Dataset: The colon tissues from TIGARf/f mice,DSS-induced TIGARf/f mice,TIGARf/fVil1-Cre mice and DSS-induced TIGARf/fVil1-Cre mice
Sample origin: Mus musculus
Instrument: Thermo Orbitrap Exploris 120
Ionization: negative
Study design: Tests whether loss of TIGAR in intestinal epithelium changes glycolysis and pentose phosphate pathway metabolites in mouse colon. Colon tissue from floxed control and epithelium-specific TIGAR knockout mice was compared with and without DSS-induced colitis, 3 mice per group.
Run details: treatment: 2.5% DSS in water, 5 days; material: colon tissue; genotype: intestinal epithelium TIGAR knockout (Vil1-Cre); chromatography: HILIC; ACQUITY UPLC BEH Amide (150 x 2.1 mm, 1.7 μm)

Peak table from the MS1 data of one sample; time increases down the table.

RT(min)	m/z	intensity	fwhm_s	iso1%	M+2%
5.44	186.0020	2.2e5	5	-	-
5.46	184.0728	1.8e5	2	-	-
5.46	157.0619	1.6e5	2	-	-
5.46	187.0419	1.7e5	1	-	-
5.47	87.0200	3.7e5	7	-	-
5.47	531.3511	2.3e5	3	26	-
5.47	129.0306	2.7e5	2	-	-
5.48	126.0196	3.1e5	1	-	-
5.48	154.0371	2.8e5	4	-	-
5.48	214.0080	2.0e5	4	-	-
5.48	86.0247	2.0e5	4	-	-
5.48	120.0316	3.4e5	7	-	-
5.48	160.0615	3.0e5	2	-	-
5.49	82.0298	2.5e5	3	-	-
5.49	126.0197	4.6e5	2	5	-
5.49	144.0302	3.7e5	5	-	-
5.50	229.0078	2.5e5	4	-	-
5.52	83.0251	2.2e5	2	-	-
5.52	251.0707	2.6e5	2	12	-
5.53	181.0479	1.3e6	2	6	-
5.53	138.0422	6.8e5	2	4	-
5.53	93.0207	2.2e5	16	-	-
5.53	139.0262	2.1e5	2	-	-
5.54	253.0595	2.4e5	2	-	-
5.54	154.9474	1.8e5	27	-	-
5.54	112.9856	9.3e5	4	-	-
5.54	167.8776	2.5e5	32	-	-
5.54	172.9579	1.9e5	27	-	-
5.55	392.0806	4.8e5	2	13	-
5.55	162.9399	3.7e5	15	-	-
5.55	410.0937	3.0e5	2	20	-
5.56	204.0778	2.6e5	20	12	-
5.56	83.0251	2.2e5	1	-	-
5.56	130.0510	2.1e5	2	-	-
5.56	757.5192	1.8e5	1	43	-
5.56	75.0088	8.4e5	2	-	-
5.56	154.0510	7.1e5	1	-	-
5.56	119.0170	6.3e5	2	-	-
5.56	244.0827	5.7e5	1	-	-
5.56	87.0088	4.1e5	12	-	-
5.56	126.0561	3.5e5	1	-	-
5.56	263.0972	3.4e5	1	-	-
5.56	82.0298	2.9e5	2	-	-
5.56	128.0354	2.5e5	2	-	-
5.56	498.3547	2.3e5	2	26	-
5.56	119.0350	2.2e5	1	-	-
5.56	234.0983	2.1e5	1	-	-
5.56	233.0867	2.0e5	1	-	-
5.56	249.1497	2.0e5	2	13	-
5.56	216.0877	2.0e5	1	-	-
5.56	116.0353	1.9e5	6	-	-
5.56	112.0405	1.6e5	2	-	-
5.56	113.0245	1.6e5	2	-	-
5.56	188.0564	1.5e5	1	-	-
5.57	235.9736	1.3e6	2	6	-
5.57	221.0307	8.0e5	1	-	-
5.57	320.9971	7.0e5	2	9	9
5.57	223.0201	4.7e5	29	-	-
5.57	754.5446	3.4e5	2	47	-
5.57	179.0561	1.6e5	3	-	-
5.57	159.9654	6.0e5	7	-	-
5.57	418.9738	4.2e5	2	13	15
5.57	142.9752	3.0e5	1	-	-
5.57	495.3801	2.5e5	2	28	-
5.57	516.9509	2.5e5	2	-	-
5.57	467.3488	1.9e5	1	-	-
5.58	140.0355	1.3e6	2	-	-
5.58	314.9800	2.7e5	7	-	-
5.58	712.9050	1.7e5	2	-	-
5.58	239.9973	1.7e5	6	-	-
5.59	412.9568	2.4e5	5	-	-
5.59	826.8560	7.0e5	4	-	-
5.59	686.8110	5.4e5	4	-	-
5.59	139.9757	4.8e5	3	-	-
5.59	453.8961	3.0e5	5	-	-
5.59	152.9958	3.0e5	2	-	-
5.59	510.9338	3.0e5	5	-	-
5.59	438.9041	2.8e5	3	-	-
5.59	982.7408	2.4e5	4	-	-
5.59	1022.8091	2.1e5	4	-	-
5.60	356.9395	7.8e5	3	-	-
5.60	632.8998	7.3e5	5	-	-
5.60	436.9059	6.9e5	3	-	-
5.60	882.7641	4.3e5	4	35	-
5.60	588.8340	4.2e5	4	-	-
5.60	506.8880	4.1e5	4	-	-
5.60	408.9107	3.8e5	5	-	-
5.60	786.7869	3.2e5	4	-	-
5.60	730.8364	2.9e5	3	29	-
5.60	328.9005	2.4e5	4	-	-
5.60	551.8733	2.3e5	4	-	-
5.60	828.8131	1.8e5	3	-	-
5.60	848.8256	1.7e5	3	-	-
5.60	649.8496	1.7e5	4	-	-
5.60	143.9705	1.6e5	3	-	-
5.60	508.8862	1.6e5	4	-	-
5.60	748.8499	1.1e6	3	22	17
5.60	203.0871	5.2e5	3	-	-
5.60	82.7621	4.4e5	2	-	-
5.60	534.8835	4.3e5	3	-	-
